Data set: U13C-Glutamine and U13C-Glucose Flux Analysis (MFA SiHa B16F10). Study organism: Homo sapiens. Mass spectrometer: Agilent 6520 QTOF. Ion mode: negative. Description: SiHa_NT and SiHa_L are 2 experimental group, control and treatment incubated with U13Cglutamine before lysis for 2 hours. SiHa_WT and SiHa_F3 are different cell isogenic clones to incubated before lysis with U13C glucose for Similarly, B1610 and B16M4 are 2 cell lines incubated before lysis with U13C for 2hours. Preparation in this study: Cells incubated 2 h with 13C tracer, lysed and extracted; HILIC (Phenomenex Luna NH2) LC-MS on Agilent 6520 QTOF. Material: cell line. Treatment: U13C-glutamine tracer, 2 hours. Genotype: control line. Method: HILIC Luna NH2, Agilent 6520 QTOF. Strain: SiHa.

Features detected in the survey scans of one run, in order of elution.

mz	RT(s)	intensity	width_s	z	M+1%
597.303	391	1.7e3	86	1	38
377.087	391	1.5e3	46	-	-
156.946	391	1.4e3	41	-	-
442.134	392	1.5e3	80	-	-
212.078	392	1.1e3	40	-	-
258.920	393	1.7e3	111	-	-
173.089	394	1.7e3	7	-	-
310.125	394	1.2e3	10	-	-
155.946	395	1.6e3	112	-	-
421.185	395	1.0e3	10	-	-
125.003	396	1.0e3	8	-	-
428.109	397	2.3e3	47	-	-
232.924	397	2.1e3	70	-	-
635.207	397	1.3e3	74	1	57
261.058	397	1.3e3	67	-	-
197.021	398	2.5e3	75	-	-
263.020	398	1.4e3	38	-	-
319.110	398	1.1e3	19	-	-
262.073	398	1.0e3	8	-	-
173.095	399	2.0e3	24	-	-
216.037	399	1.2e3	8	-	-
443.131	400	2.2e3	39	-	-
239.024	400	1.3e3	10	-	-
432.146	401	2.4e3	67	-	-
249.034	401	1.7e3	13	-	-
241.077	401	1.1e3	37	-	-
165.070	402	1.3e3	18	-	-
272.100	402	1.0e3	20	-	-
599.309	403	1.4e3	12	-	-
717.524	404	1.5e3	14	-	-
302.101	404	1.3e3	14	-	-
291.096	404	1.2e3	13	-	-
242.168	405	1.3e3	27	-	-
694.271	406	1.6e3	32	-	-
519.110	406	1.2e3	33	-	-
373.173	406	1.0e3	8	-	-
673.480	406	1.0e3	47	-	-
146.080	406	1.0e3	22	-	-
891.594	406	9.9e2	49	-	-
156.944	407	1.5e3	66	-	-
176.983	407	1.3e3	33	-	-
699.497	407	1.2e3	21	-	-
174.058	409	1.9e3	91	-	-
599.233	409	1.9e3	27	-	-
822.579	409	1.3e3	66	-	-
854.560	409	1.0e3	44	-	-
177.043	410	1.7e3	6	-	-
157.086	410	1.5e3	68	-	-
173.957	411	2.5e3	136	-	-
459.152	411	1.5e3	33	-	-
373.168	411	1.0e3	17	-	-
274.053	412	1.1e3	36	-	-
361.134	413	2.4e3	45	-	-
599.500	414	3.3e3	36	1	40
600.234	414	1.2e3	44	-	-
640.222	415	1.3e3	38	-	-
479.176	416	1.0e3	49	-	-
699.495	417	1.2e3	36	-	-
465.168	419	2.4e3	62	-	-
218.025	419	2.0e3	22	-	-
575.485	419	1.8e3	39	-	-
576.488	420	1.5e3	36	-	-
407.157	421	1.6e3	36	-	-
367.242	421	1.4e3	63	-	-
443.126	422	1.8e3	5	-	-
291.097	422	1.5e3	10	-	-
275.103	422	1.3e3	8	-	-
186.972	422	1.1e3	22	-	-
536.504	423	2.8e3	29	1	40
599.232	423	2.4e3	40	-	-
744.548	425	1.9e3	48	1	35
177.041	425	1.8e3	49	-	-
724.527	426	1.9e3	82	-	-
325.032	426	1.4e3	59	-	-
847.604	427	2.2e3	63	1	52
596.524	427	1.7e3	33	-	-
208.070	428	2.4e3	239	-	-
291.095	428	1.4e3	4	-	-
218.022	429	1.9e3	38	-	-
432.141	429	1.2e3	22	-	-
465.171	430	2.2e3	8	-	-
173.093	430	1.6e3	12	-	-
171.134	430	1.4e3	36	-	-
235.180	431	1.6e3	45	-	-
275.104	431	1.6e3	81	-	-
284.265	431	9.9e2	61	-	-
832.514	432	2.9e3	24	1	52
443.130	432	1.7e3	29	-	-
276.056	433	1.8e3	28	-	-
806.508	434	1.1e3	25	-	-
296.000	434	1.1e3	38	-	-
465.165	435	2.0e3	13	-	-
384.126	435	1.7e3	65	-	-
331.267	435	1.6e3	5	-	-
393.141	436	1.5e3	52	-	-
174.955	437	2.1e3	112	-	-
203.080	437	1.6e3	8	-	-
93.034	437	1.5e3	51	-	-
272.101	437	1.2e3	48	-	-
725.524	437	1.1e3	77	-	-
